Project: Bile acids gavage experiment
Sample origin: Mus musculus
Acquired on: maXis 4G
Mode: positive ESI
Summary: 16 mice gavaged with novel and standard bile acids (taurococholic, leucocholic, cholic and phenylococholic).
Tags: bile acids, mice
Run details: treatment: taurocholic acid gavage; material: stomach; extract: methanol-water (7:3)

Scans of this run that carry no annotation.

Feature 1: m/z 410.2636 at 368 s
BEGIN PEAKS
84.0847=2
98.9888=4
155.0104=6
238.2527=100
239.2552=21
240.2552=2
256.2624=22
257.2645=4
336.2294=3
410.2616=3
END PEAKS

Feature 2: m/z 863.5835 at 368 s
BEGIN PEAKS
104.1109=16
184.0697=2
238.2512=2
311.2556=17
312.2592=2
392.2429=2
410.2697=10
411.2659=4
434.2673=7
437.1903=3
452.2735=30
453.2697=4
453.3115=5
454.2285=2
454.3274=100
455.3294=23
456.2897=3
456.3348=4
476.3056=10
477.3084=3
490.2886=3
516.3175=2
END PEAKS

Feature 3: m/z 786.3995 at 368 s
BEGIN PEAKS
104.1111=15
122.0641=16
140.0664=7
152.0721=16
170.0838=8
184.0743=59
188.0975=8
220.0335=13
276.0644=13
294.0718=6
306.0661=6
415.2202=7
417.2329=20
462.2899=20
474.2918=9
476.3090=43
540.3061=100
541.3102=27
542.2919=7
570.3121=16
588.3317=13
589.3342=7
END PEAKS

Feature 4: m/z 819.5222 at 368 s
BEGIN PEAKS
104.1135=13
155.0132=9
184.0757=9
198.0537=5
238.2511=27
256.2644=22
265.1472=5
345.1078=5
367.2137=5
368.2544=5
392.2515=23
393.2643=5
407.2416=5
410.2646=100
411.2676=16
412.2756=7
415.2146=5
417.2308=5
474.3102=8
476.3092=25
477.3105=10
516.3028=8
END PEAKS

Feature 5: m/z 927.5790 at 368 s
BEGIN PEAKS
104.1124=36
152.0760=18
153.0774=13
184.0751=19
220.0411=8
294.0663=8
417.2310=15
438.2999=8
454.3223=12
474.2444=7
474.2947=19
475.2565=7
475.2954=12
476.3051=91
477.3152=24
478.3312=11
516.3066=68
517.3071=22
518.3225=100
519.3179=19
540.3024=7
546.3117=9
END PEAKS

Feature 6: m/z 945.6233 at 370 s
BEGIN PEAKS
104.1109=10
184.0738=10
240.0991=1
452.3105=80
453.3151=18
454.3224=17
455.3277=4
466.3275=1
474.2914=3
476.3114=4
477.3123=1
494.3215=100
495.3259=20
496.3287=4
516.3051=4
555.4153=1
597.4167=1
945.6294=20
END PEAKS

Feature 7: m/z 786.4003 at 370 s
BEGIN PEAKS
104.1109=33
105.1119=9
140.0717=10
152.0745=28
184.0734=100
188.0935=10
276.0602=15
350.1464=10
357.2762=81
358.2787=25
415.2199=24
416.2237=14
457.2316=10
474.2207=8
474.2914=62
475.2918=17
476.3146=17
516.3020=13
540.3035=86
541.3037=34
542.3148=9
570.3119=12
END PEAKS

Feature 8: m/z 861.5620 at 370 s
BEGIN PEAKS
104.1112=20
184.0721=4
311.2613=5
384.1595=2
415.2172=2
416.2309=3
418.2634=3
452.2625=4
452.3104=100
453.3130=16
454.3256=10
455.3417=5
457.2320=6
468.2973=4
469.3243=2
474.2889=23
476.3097=2
494.3150=5
516.3018=17
517.3129=11
800.3692=3
823.3624=2
END PEAKS

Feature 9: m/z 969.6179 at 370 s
BEGIN PEAKS
104.1110=44
184.0746=6
220.0385=3
415.2198=5
452.3097=10
454.3305=3
457.2301=12
458.2327=3
474.2928=35
475.2957=6
476.3124=11
477.3103=5
494.3226=11
495.3189=2
516.3032=100
517.3058=25
518.3150=15
519.3252=5
520.3391=4
606.3311=2
967.6089=16
969.6204=6
END PEAKS

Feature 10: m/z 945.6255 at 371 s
BEGIN PEAKS
104.1118=14
105.1136=2
184.0729=13
452.3113=83
453.3166=18
454.3221=9
455.3278=4
476.3132=3
477.3156=1
491.1314=3
494.3193=100
495.3267=28
496.3365=3
508.3299=1
516.3000=6
517.3065=2
552.1805=3
555.4108=1
586.3052=2
597.4087=1
928.4349=1
945.6306=21
END PEAKS

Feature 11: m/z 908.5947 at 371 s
BEGIN PEAKS
104.1107=8
452.3081=2
457.2295=11
458.2319=3
494.3222=3
516.3035=100
517.3071=27
518.3144=6
END PEAKS

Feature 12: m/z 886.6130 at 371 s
BEGIN PEAKS
104.1112=6
184.0743=12
185.0780=1
476.3101=3
477.3148=1
494.3210=100
495.3253=25
496.3250=4
516.3026=2
END PEAKS

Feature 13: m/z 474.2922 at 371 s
BEGIN PEAKS
86.1034=11
94.0699=4
104.1117=100
109.1023=5
112.0545=4
125.0017=7
135.0874=3
146.9832=15
147.1153=4
157.0244=4
183.1248=3
184.0723=10
225.1635=4
306.2881=5
311.2525=5
339.1275=3
372.1867=5
415.2195=97
416.2220=24
417.2307=20
431.2185=7
449.2473=4
END PEAKS

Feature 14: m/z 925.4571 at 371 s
BEGIN PEAKS
152.0721=12
188.0934=2
276.0631=3
294.0734=9
324.0840=4
438.2964=17
439.2987=4
516.3059=100
517.3098=33
518.3156=7
546.3164=21
547.3193=7
564.3260=18
565.3309=7
582.3376=5
600.3494=5
726.3798=4
888.4402=3
906.4373=2
922.0114=6
923.0096=2
925.4604=4
END PEAKS

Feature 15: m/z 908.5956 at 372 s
BEGIN PEAKS
104.1107=8
457.2306=11
458.2353=2
494.3195=4
516.3035=100
517.3068=27
518.3141=7
519.3235=1
END PEAKS

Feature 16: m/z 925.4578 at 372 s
BEGIN PEAKS
152.0730=13
170.0820=2
188.0927=4
276.0612=3
294.0709=6
438.2967=15
439.2990=5
516.3058=100
517.3091=31
518.3135=5
546.3173=21
547.3191=7
564.3291=14
565.3358=5
582.3367=4
600.3499=3
726.3788=3
744.4019=2
762.4094=2
922.0065=8
923.0132=2
925.4598=3
END PEAKS

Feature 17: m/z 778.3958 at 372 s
BEGIN PEAKS
104.1106=6
140.0736=8
152.0728=23
153.0789=5
170.0831=13
184.0714=9
188.0928=6
220.0381=17
294.0755=6
313.2726=86
314.2765=18
350.1396=10
454.2903=5
514.2939=21
516.3023=8
532.3018=100
533.3036=22
534.3127=7
562.3115=14
563.3093=5
580.3239=15
760.3870=6
END PEAKS

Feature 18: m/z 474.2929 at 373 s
BEGIN PEAKS
86.1011=7
98.9885=5
104.1118=73
121.1201=5
146.9807=16
159.1204=5
163.0119=6
164.9921=5
276.0678=5
306.2776=21
311.2563=10
312.2645=5
335.2558=6
415.1611=5
415.2226=100
416.2245=23
417.2335=29
418.2353=9
431.2111=7
432.2202=6
434.3256=6
474.2941=11
END PEAKS

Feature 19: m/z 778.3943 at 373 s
BEGIN PEAKS
134.0637=12
140.0737=8
152.0734=24
170.0807=9
184.0740=26
188.0948=8
206.1011=6
220.0336=11
294.0719=9
313.2729=100
314.2757=20
315.2773=5
324.0826=5
457.2310=8
514.2906=18
515.2924=5
516.2952=5
532.3015=84
533.3011=20
534.3069=6
562.3158=11
580.3167=5
END PEAKS

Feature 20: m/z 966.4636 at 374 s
BEGIN PEAKS
104.1124=19
147.0430=10
152.0692=19
170.0846=18
184.0726=14
311.2549=9
339.2911=38
340.2925=14
474.2992=39
480.3049=19
494.3234=42
516.2983=55
517.2997=16
540.3141=12
558.3180=100
559.3173=27
560.3254=10
588.3237=26
606.3416=18
624.3336=11
768.3904=9
966.4685=19
END PEAKS

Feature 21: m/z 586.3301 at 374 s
BEGIN PEAKS
98.0682=9
104.1113=24
122.0624=72
134.0624=19
140.0706=40
146.9819=11
152.0740=49
170.0805=17
188.0943=100
206.1043=20
220.0339=60
221.0424=12
250.0495=11
270.2775=19
276.0594=44
457.2346=20
458.2258=17
484.2848=9
502.2872=50
503.2896=19
516.2979=11
532.3068=12
END PEAKS

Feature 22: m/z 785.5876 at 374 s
BEGIN PEAKS
104.1093=12
135.1198=7
152.0692=7
184.0728=79
185.0769=20
195.1367=6
246.2284=6
321.2535=5
339.2672=9
357.2762=100
358.2811=33
393.2644=6
417.2276=6
457.2057=6
457.2428=7
474.2931=19
475.2938=6
504.3073=5
516.3086=16
517.3022=8
540.3126=22
570.3177=7
END PEAKS

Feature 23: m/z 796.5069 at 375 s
BEGIN PEAKS
104.1113=36
105.1159=3
146.9845=4
152.0774=1
184.0754=2
294.0721=2
311.2675=1
337.2264=1
338.2757=1
415.2173=2
431.2081=1
457.2314=52
458.2336=11
459.2395=3
494.3276=1
515.2571=1
516.3055=100
517.3050=21
518.3235=5
END PEAKS

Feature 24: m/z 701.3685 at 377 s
BEGIN PEAKS
86.1042=2
97.8542=2
104.1105=2
129.0744=2
129.1083=2
145.1225=2
149.1384=2
152.1526=2
184.0714=3
242.9547=2
245.2223=2
246.2292=2
263.2379=4
264.2372=4
384.0556=2
403.0895=2
483.2398=3
504.3133=3
539.3300=4
540.3182=2
542.3246=3
701.3721=100
END PEAKS

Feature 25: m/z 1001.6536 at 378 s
BEGIN PEAKS
104.1063=5
184.0742=100
185.0824=4
385.2788=5
480.3451=17
481.3515=7
482.3228=63
483.3251=14
496.3318=4
504.3002=10
516.2881=6
518.3080=5
520.3375=72
521.3440=23
522.3531=5
526.2985=6
542.3209=15
543.3388=6
566.3276=4
606.3572=6
999.6746=5
1001.6465=16
END PEAKS

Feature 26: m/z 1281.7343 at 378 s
BEGIN PEAKS
184.0740=18
185.0789=1
480.3378=2
482.3246=2
516.3103=1
518.3223=1
520.3381=100
521.3434=27
522.3445=5
523.3450=1
542.3215=1
804.4139=2
END PEAKS

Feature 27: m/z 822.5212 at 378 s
BEGIN PEAKS
86.1020=3
104.1119=4
146.9853=26
184.0749=8
337.2715=5
338.2750=4
359.2516=5
390.1291=2
443.2557=2
444.2752=3
445.2316=5
457.2347=1
483.2466=41
484.2455=11
485.2491=2
503.3347=2
504.2998=8
505.3040=3
516.3176=2
542.3198=100
543.3230=23
544.3286=2
END PEAKS

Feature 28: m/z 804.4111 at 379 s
BEGIN PEAKS
122.0630=11
140.0730=10
152.0723=48
153.0772=8
170.0852=8
184.0722=10
188.0930=7
220.0399=13
294.0685=9
339.2864=86
340.2895=23
437.1944=9
480.3042=10
540.3080=21
558.3167=100
559.3220=42
560.3328=7
588.3243=18
589.3418=6
606.3394=23
768.3951=8
804.4155=9
END PEAKS

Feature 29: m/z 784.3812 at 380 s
BEGIN PEAKS
104.1125=6
184.0746=100
185.0740=10
305.0844=10
329.0837=9
372.1290=7
390.1364=34
408.1450=20
417.2364=9
443.2553=7
445.2321=12
460.2749=11
470.1030=12
471.1047=6
500.3149=6
502.2913=16
502.3218=14
504.3020=26
542.3204=9
586.3091=15
587.3124=13
784.3907=57
END PEAKS

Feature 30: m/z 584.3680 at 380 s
BEGIN PEAKS
86.0653=7
86.1033=11
104.1114=100
105.1148=12
125.0023=12
126.0592=11
144.0903=6
146.0636=28
174.0540=12
175.0607=8
184.0748=82
185.0781=9
192.0685=16
195.0731=6
220.0340=7
252.2720=8
313.2704=6
355.2575=8
356.2609=15
473.1820=6
477.1623=8
584.3721=40
END PEAKS

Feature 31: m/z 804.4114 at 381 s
BEGIN PEAKS
134.0658=9
146.9855=11
152.0730=24
184.0759=14
188.0929=11
220.0357=16
339.2842=71
340.2948=28
350.1383=9
437.1906=16
480.3086=8
483.2448=18
507.2393=6
540.3080=26
542.3176=22
543.3165=8
558.3190=100
559.3182=30
560.3190=8
588.3213=11
606.3235=12
768.3901=10
END PEAKS

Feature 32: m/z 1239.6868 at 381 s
BEGIN PEAKS
104.1112=11
184.0751=5
438.3044=6
478.3292=43
479.3291=14
480.3357=12
482.3158=6
516.3070=50
517.3124=19
520.3361=36
521.3409=11
542.3173=32
543.3176=7
564.3146=9
616.3447=12
617.3447=8
726.3798=10
744.3868=13
745.4014=8
762.4008=100
763.4059=41
764.4081=9
END PEAKS

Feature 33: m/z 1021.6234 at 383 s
BEGIN PEAKS
104.1094=5
184.0754=9
483.2375=2
500.2978=1
502.3259=3
503.3297=1
520.3377=100
521.3401=26
522.2933=1
522.3446=4
542.3218=19
543.3188=6
544.3380=7
545.3375=2
END PEAKS

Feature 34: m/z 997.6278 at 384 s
BEGIN PEAKS
104.1107=9
184.0740=9
478.3267=13
479.3309=3
480.3410=6
481.3382=1
482.3217=3
502.3239=2
520.3361=100
521.3389=31
522.3471=5
523.3380=1
542.3178=4
543.3312=1
544.3445=1
END PEAKS

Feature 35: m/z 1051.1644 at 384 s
BEGIN PEAKS
104.1097=5
478.3002=9
482.3141=8
502.3159=5
520.3389=100
521.3406=55
522.3451=13
542.3203=70
543.3245=20
544.3287=6
545.3231=4
566.3143=9
568.3384=25
569.3441=15
570.3351=7
590.3192=5
987.6970=4
1039.6663=45
1040.6617=14
1041.6620=11
1042.6674=4
1047.6785=8
END PEAKS

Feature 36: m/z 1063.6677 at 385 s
BEGIN PEAKS
104.1112=24
105.1131=1
184.0738=9
468.3414=2
483.2473=10
484.2498=3
502.3272=2
520.3372=67
521.3404=20
522.3368=3
534.3555=3
542.3188=100
543.3226=29
544.3368=64
545.3398=18
546.3494=4
568.3410=2
590.3145=2
623.4431=2
624.4369=2
1061.6565=26
1063.6727=33
END PEAKS

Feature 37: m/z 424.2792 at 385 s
BEGIN PEAKS
84.0821=1
97.1105=1
98.9886=5
112.1184=4
124.1094=2
125.0037=2
136.0163=1
137.0011=1
137.0520=1
142.0303=2
155.0143=6
172.0856=1
183.1145=1
228.9374=1
252.2679=100
253.2714=13
254.2769=2
270.2424=2
270.2764=16
271.2758=2
272.2760=1
406.2692=1
END PEAKS

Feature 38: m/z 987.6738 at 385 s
BEGIN PEAKS
104.1120=19
105.1183=3
184.0770=5
467.3203=3
468.3429=100
469.3449=29
470.3423=6
483.2463=2
490.3241=2
502.3271=3
508.3380=2
520.3374=61
521.3425=24
542.3173=6
543.3301=3
544.3315=3
566.3134=3
567.3202=3
568.3392=14
569.3325=2
623.4376=3
987.6750=16
END PEAKS

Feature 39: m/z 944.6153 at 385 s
BEGIN PEAKS
104.1119=8
105.1130=1
184.0742=14
468.3419=3
469.3368=1
502.3297=3
503.3277=1
520.3383=100
521.3402=31
522.3416=5
542.3162=4
543.3176=2
END PEAKS

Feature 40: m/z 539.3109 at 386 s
BEGIN PEAKS
86.1016=3
104.1109=46
105.1125=1
146.9828=8
184.0761=4
337.2699=5
439.2235=2
483.2445=100
484.2519=6
END PEAKS

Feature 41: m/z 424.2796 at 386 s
BEGIN PEAKS
83.0948=1
84.0877=2
98.1026=1
98.9894=1
124.9999=1
126.1296=2
142.0496=1
144.0994=1
155.0144=5
163.0807=1
175.1513=1
200.1517=1
252.2678=100
253.2687=15
254.2739=1
267.1555=1
270.2371=1
270.2775=13
271.2795=4
308.1773=1
350.2435=4
406.2676=2
END PEAKS

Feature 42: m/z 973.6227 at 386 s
BEGIN PEAKS
104.1109=7
184.0748=14
452.3159=2
454.2980=1
466.3260=4
468.3431=2
469.3486=2
494.3161=1
502.3266=2
503.3239=1
508.3344=2
520.3380=100
521.3392=27
522.2910=1
522.3536=4
542.3196=4
543.3215=2
END PEAKS

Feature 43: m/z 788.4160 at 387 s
BEGIN PEAKS
104.1114=11
122.0635=9
140.0722=10
152.0728=30
170.0851=11
184.0741=24
188.0920=13
206.1067=5
220.0381=7
276.0644=16
294.0735=8
464.3123=5
483.2440=7
518.3348=5
520.3416=11
542.3228=100
543.3254=35
544.3314=11
572.3345=15
573.3422=5
590.3403=11
591.3474=7
END PEAKS

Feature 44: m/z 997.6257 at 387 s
BEGIN PEAKS
104.1136=16
184.0761=12
466.3284=4
478.3336=9
479.3394=4
482.3154=3
483.2499=3
484.2511=3
488.3118=4
490.3217=3
494.3338=4
496.3413=5
518.3193=4
520.3377=100
521.3396=31
522.3416=7
530.3218=5
542.3174=45
543.3236=11
544.3345=36
545.3384=7
590.3036=3
END PEAKS

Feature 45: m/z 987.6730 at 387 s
BEGIN PEAKS
104.1116=24
184.0748=24
185.0786=4
466.3255=100
467.3297=23
468.2846=3
468.3442=23
469.3467=8
490.3276=6
496.3322=6
502.3209=4
508.3372=8
518.3213=9
520.3399=96
521.3428=23
522.3393=8
530.3259=4
542.3229=15
543.3294=4
568.3612=3
985.6618=20
987.6682=6
END PEAKS

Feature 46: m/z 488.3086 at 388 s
BEGIN PEAKS
86.0995=19
104.1105=27
105.1132=5
132.9653=7
143.1022=5
146.9843=26
151.1504=5
184.0726=5
275.9288=7
429.2341=100
430.2426=27
431.2539=15
488.3033=7
END PEAKS

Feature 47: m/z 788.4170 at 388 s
BEGIN PEAKS
104.1115=13
122.0608=6
140.0733=5
146.9835=5
152.0733=21
184.0747=57
188.0926=7
220.0337=14
276.0627=11
313.2717=5
459.2484=7
464.3172=5
483.2552=6
496.3366=6
518.3170=15
542.3196=100
543.3234=23
544.3212=6
568.3315=5
572.3311=19
573.3258=8
590.3345=9
END PEAKS

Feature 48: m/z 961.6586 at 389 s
BEGIN PEAKS
104.1113=3
184.0746=100
185.0763=7
186.0782=3
462.2928=1
464.3392=1
466.3259=37
467.3324=6
468.3423=6
478.3268=2
480.3329=1
496.3365=89
497.3407=40
498.3416=7
499.3452=2
518.3187=3
961.6586=9
END PEAKS

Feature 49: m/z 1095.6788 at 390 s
BEGIN PEAKS
184.0740=24
185.0762=2
478.3255=1
496.3362=100
497.3404=25
498.3435=4
END PEAKS

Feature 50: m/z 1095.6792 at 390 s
BEGIN PEAKS
184.0748=30
185.0773=2
478.3283=1
494.3217=1
496.3369=100
497.3409=25
498.3417=4
642.3583=2
END PEAKS

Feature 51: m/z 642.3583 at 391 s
BEGIN PEAKS
106.0686=3
122.0636=11
124.0806=3
134.0606=3
140.0723=11
152.0733=20
170.0830=6
188.0936=50
189.0970=4
206.1037=10
220.0384=11
276.0596=2
294.0731=7
339.2880=100
340.2905=20
341.2952=3
540.3052=10
558.3149=22
559.3181=6
570.3165=2
588.3309=4
606.3393=4
END PEAKS

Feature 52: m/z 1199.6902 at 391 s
BEGIN PEAKS
188.0918=1
206.1065=1
438.3001=2
496.3361=1
516.3057=16
517.3115=4
518.3159=2
546.3089=2
564.3281=16
565.3293=6
566.3361=1
582.3384=13
583.3389=4
600.3487=100
601.3518=29
602.3536=6
END PEAKS

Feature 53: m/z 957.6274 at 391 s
BEGIN PEAKS
104.1123=7
184.0752=93
185.0753=5
416.3421=1
466.3285=7
467.3318=1
478.3322=2
494.3183=1
496.2601=2
496.3365=100
497.3391=23
498.3461=6
499.3423=1
504.3020=1
506.3573=3
507.3624=2
508.3215=2
508.3538=2
518.3141=8
519.3262=3
520.3431=1
590.3176=2
END PEAKS

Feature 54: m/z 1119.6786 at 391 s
BEGIN PEAKS
104.1107=5
184.0780=6
454.2473=1
454.2999=1
455.3095=1
459.2491=3
462.3002=1
496.3375=6
497.3439=2
518.3181=40
519.3200=9
520.2285=2
520.3378=100
521.3417=31
522.3447=5
600.3536=2
601.3627=1
622.3360=3
664.3554=2
665.3445=1
END PEAKS

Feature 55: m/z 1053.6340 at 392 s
BEGIN PEAKS
152.0728=5
184.0741=1
188.0930=4
206.1040=3
438.2935=6
439.3015=1
496.3388=2
516.3061=54
517.3098=16
518.3126=3
546.3167=8
547.3181=3
564.3277=37
565.3317=11
566.3325=3
582.3387=23
583.3400=6
584.3444=1
600.3483=100
601.3516=29
602.3560=7
END PEAKS

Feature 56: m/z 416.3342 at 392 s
BEGIN PEAKS
85.0337=100
87.0383=4
87.0879=4
97.1061=5
109.1060=7
118.0902=5
121.1033=4
129.0861=4
144.1048=33
145.0246=4
145.0490=20
145.1100=6
149.1352=10
163.1522=7
167.1460=6
213.1202=4
219.2142=13
255.1663=4
269.1693=5
283.1893=5
339.2471=9
416.3336=60
END PEAKS

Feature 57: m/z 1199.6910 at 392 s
BEGIN PEAKS
184.0745=2
188.0923=2
206.1002=3
438.2976=3
454.2930=1
496.3371=4
516.3080=18
517.3126=4
518.3223=3
519.3248=1
520.3339=1
547.3185=1
564.3274=16
565.3320=6
566.3381=1
582.3391=17
583.3464=4
600.2540=1
600.3492=100
601.3528=30
602.3547=7
1199.6862=1
END PEAKS

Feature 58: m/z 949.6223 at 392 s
BEGIN PEAKS
184.0743=70
185.0773=4
454.2895=2
476.2743=2
478.3262=2
494.3230=2
496.3378=100
497.3418=24
498.3437=3
END PEAKS

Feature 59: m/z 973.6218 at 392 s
BEGIN PEAKS
104.1099=6
184.0749=16
185.0766=1
313.2733=1
436.2760=1
454.2926=1
459.2455=5
496.3383=5
497.3403=1
502.3292=3
503.3211=2
516.3050=1
517.2983=1
518.3206=35
519.3242=10
520.3387=100
521.3401=28
522.3427=3
542.3109=2
END PEAKS

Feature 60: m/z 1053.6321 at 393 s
BEGIN PEAKS
152.0736=5
188.0921=4
206.1018=4
438.2932=6
454.2888=4
496.3386=6
497.3457=2
516.3062=55
517.3112=18
518.3139=6
519.3321=2
546.3162=10
547.3248=3
564.3286=36
565.3313=9
582.3393=22
583.3345=6
584.3528=2
600.3486=100
601.3528=29
602.3530=11
603.3629=2
END PEAKS

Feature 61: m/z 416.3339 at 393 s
BEGIN PEAKS
85.0345=100
86.0356=11
103.0431=10
105.0730=5
133.0656=6
135.1181=9
144.1048=18
145.0505=19
146.1106=5
177.1609=9
339.2526=8
416.3358=39
END PEAKS

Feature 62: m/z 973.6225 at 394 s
BEGIN PEAKS
104.1113=17
105.1135=1
152.0773=1
184.0731=8
185.0741=1
341.3034=1
459.2481=8
460.2471=2
478.3245=2
479.3222=1
496.3365=24
497.3417=4
498.3487=1
518.3201=100
519.3225=20
520.3371=28
521.3411=10
522.3519=1
562.3463=1
END PEAKS

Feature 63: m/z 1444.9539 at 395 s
BEGIN PEAKS
496.3325=13
497.3418=4
599.4427=1
600.4430=1
991.4948=1
991.5370=1
991.6706=100
992.5574=3
992.6741=52
993.6759=16
994.6691=3
END PEAKS
